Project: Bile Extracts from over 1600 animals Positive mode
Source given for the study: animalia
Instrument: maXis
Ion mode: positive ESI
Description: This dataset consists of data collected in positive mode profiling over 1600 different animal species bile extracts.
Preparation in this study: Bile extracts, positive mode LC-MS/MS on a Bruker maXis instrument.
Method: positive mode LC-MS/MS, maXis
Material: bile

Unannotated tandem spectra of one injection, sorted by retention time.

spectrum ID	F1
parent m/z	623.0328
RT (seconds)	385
125.992:4%
204.972:4%
208.089:6%
247.927:4%
269.936:4%
287.943:6%
288.934:4%
289.945:6%
290.931:4%
291.929:4%
329.955:4%
331.954:9%
333.949:5%
349.966:5%
351.955:6%
354.930:4%
373.957:5%
391.969:4%
393.965:23%
394.978:4%
395.969:6%
413.975:15%
414.959:4%
415.971:18%
416.960:5%
455.987:16%
457.981:6%
475.994:26%
477.986:41%
478.988:6%
494.005:4%
540.007:88%
541.011:10%
558.021:27%
559.024:4%
623.032:100%

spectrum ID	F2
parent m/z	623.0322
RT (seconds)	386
125.993:5%
168.005:4%
245.932:6%
246.929:3%
269.934:3%
287.952:3%
289.937:5%
290.927:5%
291.933:3%
329.959:8%
331.955:14%
349.961:4%
351.960:10%
352.949:3%
353.954:5%
373.960:4%
391.973:3%
393.972:22%
395.969:4%
411.979:4%
413.975:12%
414.970:3%
415.969:11%
455.988:19%
457.980:9%
475.993:22%
476.994:3%
477.989:36%
478.982:3%
494.008:4%
540.008:100%
541.002:12%
558.015:38%
559.009:4%
621.339:4%
623.032:88%

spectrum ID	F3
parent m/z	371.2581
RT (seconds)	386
105.074:7%
107.049:13%
133.104:8%
135.080:6%
135.117:9%
147.084:6%
147.113:15%
149.136:12%
153.094:6%
157.100:8%
161.134:15%
163.152:8%
167.104:7%
175.105:11%
175.146:7%
177.124:14%
189.124:10%
189.165:9%
199.150:19%
207.059:8%
207.143:10%
211.144:6%
213.093:6%
213.157:6%
215.186:10%
217.167:9%
221.144:7%
225.155:6%
229.194:9%
235.165:29%
283.258:8%
316.088:7%
317.090:22%
352.065:14%
355.259:9%
371.253:100%

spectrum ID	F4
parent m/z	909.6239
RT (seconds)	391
149.131:16%
161.133:12%
175.148:14%
177.164:25%
183.115:11%
187.147:21%
189.163:13%
201.161:11%
203.145:12%
203.183:12%
233.152:13%
249.147:16%
289.180:11%
381.312:14%
391.289:13%
409.303:17%
410.309:12%
414.300:20%
419.289:17%
420.292:11%
430.293:10%
437.303:82%
438.309:26%
439.306:23%
441.333:9%
453.297:24%
455.222:11%
455.314:100%
456.273:10%
456.313:37%
457.324:14%
469.269:15%
477.288:27%
478.302:12%
493.318:13%
495.299:19%

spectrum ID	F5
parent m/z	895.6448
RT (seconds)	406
135.106:2%
175.148:2%
177.165:6%
187.154:2%
191.178:2%
213.169:3%
215.181:3%
217.154:2%
245.154:2%
363.311:3%
381.313:6%
382.318:2%
383.332:3%
413.311:3%
413.344:7%
414.296:9%
414.340:3%
415.292:2%
421.310:3%
430.295:3%
437.253:2%
437.301:2%
439.318:15%
440.325:4%
441.333:8%
447.300:7%
448.305:4%
449.306:3%
471.358:4%
472.315:2%
477.298:2%
479.190:3%
479.310:100%
480.316:25%
481.323:9%
497.314:2%

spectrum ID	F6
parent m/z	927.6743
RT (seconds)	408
414.295:18%
421.236:9%
421.296:10%
423.321:8%
425.346:9%
427.351:10%
439.319:13%
441.308:12%
441.337:25%
453.364:9%
455.313:11%
456.311:13%
467.308:12%
469.250:11%
469.344:11%
470.280:27%
471.299:18%
471.343:63%
472.302:64%
472.351:21%
473.313:22%
477.306:11%
479.229:10%
479.310:100%
480.318:31%
481.320:23%
483.334:17%
493.322:10%
497.330:15%
498.318:8%
499.340:15%
509.319:17%
510.327:12%
511.328:11%
513.356:21%
925.619:13%

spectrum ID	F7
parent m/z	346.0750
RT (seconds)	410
124.985:1%
125.016:48%
126.022:2%
126.986:2%
127.014:14%
128.038:1%
138.004:1%
138.957:5%
138.995:100%
140.000:7%
140.994:27%
141.990:1%
149.002:1%
151.014:1%
155.064:1%
155.988:1%
156.019:10%
156.096:2%
157.025:2%
158.022:2%
162.997:1%
163.033:14%
165.034:2%
166.060:1%
191.061:41%
192.063:8%
193.032:2%
193.060:9%
328.087:1%
346.071:8%

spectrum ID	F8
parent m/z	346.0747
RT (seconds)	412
95.083:3%
120.042:3%
125.015:67%
126.024:3%
126.992:3%
127.006:4%
133.100:6%
138.012:5%
138.995:100%
140.004:5%
140.992:26%
149.015:3%
150.023:3%
156.019:9%
156.091:3%
158.000:3%
162.998:4%
163.031:8%
165.028:10%
191.062:44%
192.061:3%
193.059:5%
209.062:3%
244.935:3%
309.243:4%
327.171:3%
346.074:11%

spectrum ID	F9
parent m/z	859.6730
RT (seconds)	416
146.979:5%
164.150:2%
184.073:16%
187.151:3%
255.218:3%
273.221:3%
289.220:3%
353.282:3%
383.330:4%
417.337:3%
421.226:8%
437.282:3%
439.316:68%
440.323:24%
441.238:6%
441.331:100%
442.239:2%
442.283:7%
442.333:30%
443.254:3%
443.340:7%
445.135:3%
445.293:4%
445.328:4%
447.255:2%
447.331:3%
457.190:4%
457.327:81%
458.330:35%
459.268:4%
459.298:4%
459.342:9%
480.331:6%
481.332:7%
490.359:3%
780.554:3%

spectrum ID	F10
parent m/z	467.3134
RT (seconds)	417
95.083:8%
107.084:9%
109.096:9%
117.070:11%
119.084:4%
121.102:6%
123.082:4%
135.118:6%
145.097:5%
147.116:7%
157.083:4%
157.105:8%
159.116:10%
161.131:8%
164.145:4%
173.132:11%
175.141:6%
185.125:5%
187.144:9%
189.157:8%
201.164:4%
203.178:5%
207.145:4%
209.138:4%
215.183:5%
225.162:7%
227.179:7%
233.149:4%
254.196:4%
255.181:4%
323.250:4%
419.264:5%
420.308:6%
449.315:4%
465.325:12%
467.309:100%

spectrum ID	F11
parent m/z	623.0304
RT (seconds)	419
125.993:4%
142.938:6%
204.970:5%
208.089:10%
247.933:4%
269.936:5%
287.946:5%
289.943:6%
290.927:4%
291.938:5%
309.954:4%
329.963:4%
331.953:15%
333.949:4%
351.964:9%
352.938:4%
354.934:4%
393.969:22%
395.975:5%
413.973:13%
415.970:15%
455.988:17%
457.984:5%
475.987:26%
476.994:4%
477.991:29%
478.976:5%
494.009:4%
540.006:100%
541.010:14%
558.017:25%
559.024:5%
623.031:87%

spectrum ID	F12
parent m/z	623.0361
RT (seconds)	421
125.994:7%
142.940:6%
164.922:3%
184.075:4%
204.977:4%
208.086:7%
247.930:4%
248.970:4%
269.938:7%
287.946:6%
289.945:6%
290.927:5%
291.943:5%
309.942:3%
331.958:15%
333.949:4%
351.954:8%
353.944:7%
391.969:4%
393.967:26%
395.968:5%
411.976:4%
413.977:14%
415.968:11%
455.985:18%
457.988:10%
475.994:22%
477.991:28%
494.010:4%
539.847:4%
539.882:6%
540.009:100%
541.008:15%
558.017:30%
559.016:4%
623.032:94%

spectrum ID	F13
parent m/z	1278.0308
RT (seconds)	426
184.069:1%
365.312:2%
383.209:1%
383.330:27%
384.249:1%
384.333:13%
385.331:3%
436.380:7%
437.378:4%
438.382:1%
439.321:3%
440.309:1%
441.332:100%
442.246:2%
442.334:26%
443.339:5%
459.342:6%
460.342:2%
482.366:2%
782.563:2%
808.586:2%
838.687:2%
859.682:11%
860.684:7%
861.685:4%

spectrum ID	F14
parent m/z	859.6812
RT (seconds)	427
109.106:2%
142.940:4%
146.961:3%
146.985:5%
164.916:3%
184.072:5%
219.172:3%
233.149:3%
257.234:3%
313.235:2%
383.335:2%
384.324:2%
397.310:4%
411.289:2%
416.229:2%
419.252:2%
421.236:8%
422.225:3%
437.314:3%
438.214:3%
439.242:2%
439.311:12%
440.320:5%
441.332:100%
442.332:29%
443.285:4%
443.333:3%
459.347:7%
460.287:2%
460.344:4%
461.303:3%
463.312:27%
464.321:7%
467.311:6%
482.360:4%
483.340:2%

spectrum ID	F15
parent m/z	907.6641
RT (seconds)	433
189.165:11%
190.171:13%
199.149:13%
231.134:12%
271.199:17%
363.294:35%
364.291:18%
381.317:100%
382.310:27%
383.328:12%
399.328:39%
409.313:13%
411.321:13%
414.283:16%
421.231:12%
427.321:30%
441.337:22%
461.325:11%
463.312:14%
465.285:14%
465.327:27%
466.336:18%
467.316:14%
469.330:12%
473.313:19%
483.333:67%
484.346:14%
485.351:15%
511.329:31%
782.579:11%
836.633:11%
853.585:12%
853.646:24%
854.638:13%
855.650:13%
871.655:17%

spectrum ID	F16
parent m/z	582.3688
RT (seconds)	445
125.021:3%
140.063:4%
141.070:3%
142.937:5%
145.072:3%
172.078:3%
191.062:22%
192.062:3%
193.058:8%
208.088:61%
209.090:14%
210.068:5%
210.088:11%
211.091:4%
215.185:3%
217.155:3%
234.903:3%
257.201:4%
287.204:4%
339.297:3%
356.259:5%
374.284:3%
539.324:6%
540.274:4%
558.003:2%
582.368:100%

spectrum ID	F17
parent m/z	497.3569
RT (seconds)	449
109.060:4%
109.091:6%
124.050:6%
177.167:5%
184.070:4%
185.104:5%
185.129:5%
187.148:5%
191.067:5%
205.095:5%
209.140:5%
292.114:4%
344.283:5%
457.231:4%
494.292:5%
494.599:5%
495.239:6%
495.336:12%
497.353:100%

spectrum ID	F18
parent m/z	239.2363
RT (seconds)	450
95.088:5%
109.100:6%
125.015:100%
126.018:6%
127.013:38%
128.058:14%
129.069:9%
139.028:4%
141.009:14%
143.083:11%
151.038:14%
152.005:5%
152.027:10%
153.033:4%
153.071:13%
154.011:5%
154.027:6%
154.078:11%
156.101:5%
163.035:25%
164.035:5%
165.013:11%
165.046:10%
167.003:6%
179.060:21%
180.058:8%
181.062:6%
191.049:4%
196.069:16%
206.036:4%
207.061:6%
208.058:7%
210.077:7%
220.091:10%
221.092:6%
222.090:7%

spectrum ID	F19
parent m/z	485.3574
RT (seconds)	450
131.080:3%
147.084:6%
183.080:4%
219.164:4%
228.231:7%
237.118:3%
245.215:4%
420.325:4%
447.276:4%
463.347:3%
465.345:3%
482.375:7%
482.448:4%
483.218:4%
483.295:5%
483.335:11%
485.359:100%

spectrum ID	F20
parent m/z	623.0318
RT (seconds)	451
125.992:7%
142.941:9%
204.975:7%
208.090:7%
247.931:5%
269.935:5%
287.942:8%
289.945:11%
290.934:6%
291.942:5%
292.929:4%
309.955:4%
310.943:6%
329.953:7%
331.949:15%
349.960:5%
351.961:10%
353.958:7%
371.972:6%
391.972:6%
393.967:29%
395.956:8%
413.978:25%
415.974:16%
455.987:18%
457.977:5%
475.994:29%
476.999:4%
477.986:58%
478.954:5%
539.896:5%
540.006:100%
541.007:14%
558.018:40%
559.001:5%
623.031:97%

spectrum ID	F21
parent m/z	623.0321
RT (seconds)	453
168.006:8%
204.975:5%
208.090:7%
226.077:4%
269.932:5%
287.945:6%
289.942:9%
290.017:4%
290.919:4%
292.921:5%
329.951:4%
331.897:4%
331.953:11%
333.948:8%
351.898:4%
351.959:6%
352.946:4%
353.945:4%
371.972:4%
393.975:24%
394.976:4%
395.958:4%
413.976:11%
415.971:12%
416.962:8%
455.990:20%
457.984:9%
475.984:20%
477.988:37%
478.999:8%
540.004:100%
541.003:9%
558.015:31%
559.031:4%
602.026:5%
623.036:93%

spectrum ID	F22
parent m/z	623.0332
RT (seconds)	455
142.939:7%
164.921:5%
167.999:6%
245.932:5%
269.928:5%
287.949:8%
289.940:8%
311.948:6%
331.948:15%
333.949:5%
349.964:5%
351.957:9%
353.953:7%
371.966:5%
373.967:4%
393.967:23%
395.975:5%
411.980:5%
413.974:21%
415.973:18%
416.939:4%
416.968:4%
455.987:30%
456.997:4%
457.988:6%
475.996:28%
477.911:4%
477.991:44%
478.981:7%
494.015:6%
519.989:4%
540.006:95%
541.007:16%
558.012:32%
602.022:6%
623.031:100%

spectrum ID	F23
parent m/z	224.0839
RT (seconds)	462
115.055:5%
125.016:100%
126.016:8%
127.013:50%
128.058:6%
129.070:4%
137.014:4%
138.998:6%
141.012:13%
141.071:5%
142.057:3%
143.010:3%
144.091:6%
151.035:11%
153.034:4%
153.068:5%
154.035:3%
154.077:13%
163.031:8%
164.030:4%
165.007:9%
165.042:5%
166.014:3%
167.009:3%
167.041:3%
169.056:3%
177.039:4%
179.065:13%
181.062:7%
189.047:9%
206.022:3%
206.078:6%
207.054:15%
208.058:3%
209.056:6%
213.054:3%

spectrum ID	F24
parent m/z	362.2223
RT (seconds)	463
125.015:21%
126.024:1%
127.012:6%
128.060:1%
140.023:2%
149.015:2%
155.085:1%
156.089:3%
163.028:7%
165.031:2%
168.036:1%
172.170:14%
191.063:29%
192.035:1%
192.065:3%
193.059:7%
208.088:100%
209.091:10%
210.032:1%
210.088:24%
211.088:3%
362.217:8%

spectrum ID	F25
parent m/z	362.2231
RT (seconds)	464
124.983:3%
125.017:39%
126.004:2%
127.007:5%
128.063:2%
140.025:6%
148.997:2%
156.075:2%
156.093:6%
163.026:5%
164.991:2%
165.031:3%
172.111:2%
172.169:11%
173.171:3%
191.063:25%
192.069:2%
193.058:8%
208.086:100%
209.045:2%
209.091:8%
210.083:34%
211.069:1%
362.221:9%

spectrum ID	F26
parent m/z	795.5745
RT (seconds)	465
146.982:19%
184.073:100%
185.078:9%
577.520:2%
591.536:3%
597.484:2%
599.511:6%
600.499:2%
603.538:5%
611.491:3%
613.499:4%
625.515:10%
626.514:2%
655.561:8%
656.530:3%
656.579:4%
723.493:10%
724.472:3%
724.501:4%
733.516:3%
734.505:2%
735.506:2%
737.513:4%
749.508:12%
750.465:4%
750.521:5%
780.538:3%
782.383:3%
782.567:15%
783.580:9%
784.581:3%
786.596:10%
787.615:6%
792.587:2%
793.528:3%
793.604:3%

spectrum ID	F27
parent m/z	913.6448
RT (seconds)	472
146.969:5%
165.042:3%
184.073:5%
187.142:3%
407.317:3%
479.310:3%
482.384:4%
495.287:5%
575.507:5%
603.481:3%
616.251:3%
623.217:3%
625.512:3%
626.517:4%
723.494:5%
782.550:10%
808.577:4%
886.975:3%
909.382:3%
910.625:4%
911.488:3%
911.543:5%
911.637:30%
913.651:100%

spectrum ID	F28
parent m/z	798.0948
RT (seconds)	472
146.983:13%
183.988:2%
184.073:100%
185.076:4%
577.538:3%
589.527:2%
599.461:2%
599.499:5%
600.505:2%
603.530:3%
612.512:2%
613.490:4%
613.526:3%
625.515:9%
626.502:4%
655.557:6%
656.557:4%
723.481:5%
735.507:3%
737.511:3%
738.507:2%
749.511:14%
750.501:5%
751.513:3%
780.546:3%
782.424:2%
782.563:12%
783.575:7%
786.596:10%
787.545:2%
787.615:6%
788.603:2%
789.649:2%
794.566:2%
795.559:3%
796.575:7%

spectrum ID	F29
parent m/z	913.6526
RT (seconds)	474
161.047:2%
173.139:2%
175.041:3%
184.078:4%
281.029:2%
395.326:2%
421.216:2%
441.311:2%
447.274:2%
469.360:2%
495.314:3%
499.335:3%
506.304:2%
723.497:2%
749.456:4%
749.522:3%
780.556:6%
782.540:2%
783.557:2%
809.592:3%
910.594:3%
911.602:10%
911.645:11%
913.655:100%

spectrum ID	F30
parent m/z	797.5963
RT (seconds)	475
146.981:19%
164.991:2%
184.073:100%
185.079:5%
591.533:2%
599.489:3%
600.513:1%
603.526:2%
613.517:4%
625.446:2%
625.515:10%
626.519:4%
655.563:8%
656.565:3%
721.497:2%
723.492:6%
724.493:4%
735.513:2%
736.496:2%
737.502:3%
738.529:2%
749.502:11%
750.512:8%
751.525:2%
782.568:10%
783.512:2%
783.567:6%
784.558:2%
785.604:2%
786.597:10%
787.600:5%
788.567:2%
794.560:3%
794.606:3%
795.581:4%
797.587:2%
